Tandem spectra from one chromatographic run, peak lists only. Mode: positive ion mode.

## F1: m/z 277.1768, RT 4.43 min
55.9348 10
124.0869 3
149.0232 3
156.0116 4
169.9328 8
183.9120 14
195.9148 3
201.9229 13
203.9379 7
204.0436 8
213.8941 3
213.9225 100
214.9225 8
219.9327 3
231.9329 27
236.9380 17
254.9527 4
277.1764 18

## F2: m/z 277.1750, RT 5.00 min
55.9348 8
57.0703 25
124.0884 9
147.0441 28
149.0234 16
156.0134 9
165.0546 42
169.9328 11
183.9123 14
201.9230 13
203.9384 8
204.0437 16
213.9227 100
214.9230 9
221.1171 18
231.9331 24
236.9384 19
277.1778 7

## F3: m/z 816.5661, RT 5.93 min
57.0703 2
60.0811 2
69.0701 2
83.0855 3
86.0964 19
97.1011 2
124.9998 4
146.9817 12
184.0733 100
185.0769 9
186.0778 2

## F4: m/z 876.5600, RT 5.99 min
81.0704 2
86.0964 26
125.0008 5
146.9816 36
184.0733 100
808.5914 2

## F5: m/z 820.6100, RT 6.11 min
86.0964 19
124.9997 4
146.9817 13
184.0733 100
185.0770 6

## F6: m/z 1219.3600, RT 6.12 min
57.0705 3
58.0097 2
71.0735 3
71.0860 3
81.0706 4
86.0964 48
91.0811 3
95.0862 4
146.9818 100
184.0732 19
198.0905 3
269.9582 3
366.7807 3
483.2944 3
579.4164 3
1184.2754 3

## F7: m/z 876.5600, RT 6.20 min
57.0705 3
67.0548 3
81.0704 3
86.0963 39
95.0858 3
125.0010 3
146.9817 48
148.8864 2
184.0731 100
625.5242 2
808.5883 3

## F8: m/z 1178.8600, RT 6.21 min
67.0552 3
71.0863 3
81.0705 3
86.0964 38
95.0861 5
119.9150 2
146.9816 59
173.1603 2
184.0733 100
185.0781 4
198.0936 2
241.2481 3
251.2185 2
366.0769 3
600.5325 2
828.2580 3
1017.4391 3
1148.4301 3

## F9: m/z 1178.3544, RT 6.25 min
57.0707 3
74.0142 2
81.0704 3
83.0861 4
84.0748 3
86.0964 42
102.1183 3
104.0784 2
146.9816 62
170.0820 3
184.0733 100
184.8109 3
331.2965 3
616.2208 3
736.1254 3
923.7803 3
932.3818 3

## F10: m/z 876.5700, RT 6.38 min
60.0814 3
71.0862 3
81.0703 4
86.0964 38
91.9296 2
125.0009 3
146.9816 69
184.0732 100
234.0909 3
276.1531 2
378.9368 2
418.4825 2
625.5264 3
809.5891 4

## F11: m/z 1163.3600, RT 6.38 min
86.0964 29
95.0864 2
125.0004 3
146.9817 35
184.0733 100
185.0793 9

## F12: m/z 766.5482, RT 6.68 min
57.0703 3
60.0817 2
71.0857 3
81.0707 2
86.0964 20
124.9999 5
146.9818 18
184.0735 100
185.0791 2
583.4863 2

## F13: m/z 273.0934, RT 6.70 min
56.9491 2
273.0939 100

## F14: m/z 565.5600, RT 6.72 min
281.2942 28
282.2496 4
282.2780 100
283.2821 21
299.3053 23
300.3113 8
309.3253 31
310.3149 79
311.3126 20
327.3364 23
328.3426 7

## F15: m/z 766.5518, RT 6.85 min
57.0703 4
60.0816 3
71.0863 3
81.0706 3
86.0964 22
95.0863 2
124.9999 4
146.9819 24
184.0734 100
185.0792 3
583.4826 2

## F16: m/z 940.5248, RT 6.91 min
57.0706 4
67.0549 3
81.0708 4
83.0860 3
86.0965 50
91.0552 3
95.0864 3
112.9933 3
117.0706 3
146.9818 100
184.0755 6
269.1557 3
557.2242 4
615.0866 3
621.4938 15
622.4943 7

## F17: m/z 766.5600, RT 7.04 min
57.0703 3
71.0857 3
81.0707 2
86.0964 20
95.0864 2
125.0001 4
146.9818 23
184.0734 100
185.0774 3
583.4686 4
707.4842 2

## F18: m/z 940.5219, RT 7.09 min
57.0706 3
71.0863 3
85.1019 2
86.0964 58
95.0860 5
105.0708 3
106.9642 2
119.0864 3
146.9818 100
184.0761 4
309.8951 3
313.2760 9
444.2857 3
554.3085 2
621.4838 16
622.4924 8
804.5670 5
805.5751 4

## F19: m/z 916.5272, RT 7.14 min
57.0704 3
67.0549 3
71.0863 3
81.0703 3
83.0862 2
86.0964 45
95.0863 3
146.9818 100
282.0184 3
400.9552 3
402.0104 2
540.2474 2
575.5114 4
597.4969 12
598.5002 3
721.4816 4
780.5649 4
781.5750 3

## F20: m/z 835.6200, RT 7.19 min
60.0812 3
86.0964 26
124.9998 5
146.9818 18
184.0734 100
185.0768 6
652.6124 2

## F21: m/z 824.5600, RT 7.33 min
81.0702 3
86.0964 28
146.9818 25
162.9578 5
184.0733 100
185.0773 8

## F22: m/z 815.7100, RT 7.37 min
60.0812 2
86.0964 19
124.9999 5
146.9818 11
184.0734 100
185.0771 9
186.0780 3

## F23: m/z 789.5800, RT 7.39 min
57.0703 2
60.0812 3
71.0858 2
86.0964 19
87.0996 2
124.9999 5
146.9818 12
184.0734 100
185.0770 17
186.0778 8

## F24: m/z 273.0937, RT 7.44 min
87.0445 3
91.9297 2
273.0939 100

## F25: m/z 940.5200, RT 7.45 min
57.0705 4
67.0549 3
81.0704 5
86.0964 55
95.0863 3
146.9818 100
184.0752 5
313.2750 6
621.4953 13
622.4973 5
783.8465 3
888.0704 3

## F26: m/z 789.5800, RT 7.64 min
60.0811 3
86.0964 18
87.0996 2
124.9998 5
146.9818 13
184.0733 100
185.0769 19
186.0777 8

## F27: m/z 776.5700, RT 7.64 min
67.0550 4
71.0862 2
79.0549 3
81.0699 5
86.0964 25
93.0706 3
95.0863 4
109.1022 3
124.9998 4
146.9817 27
184.0733 100
185.0768 8
595.4802 3

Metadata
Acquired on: Q Exactive
Sample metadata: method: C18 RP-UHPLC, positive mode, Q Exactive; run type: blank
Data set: ONR HumanStudy
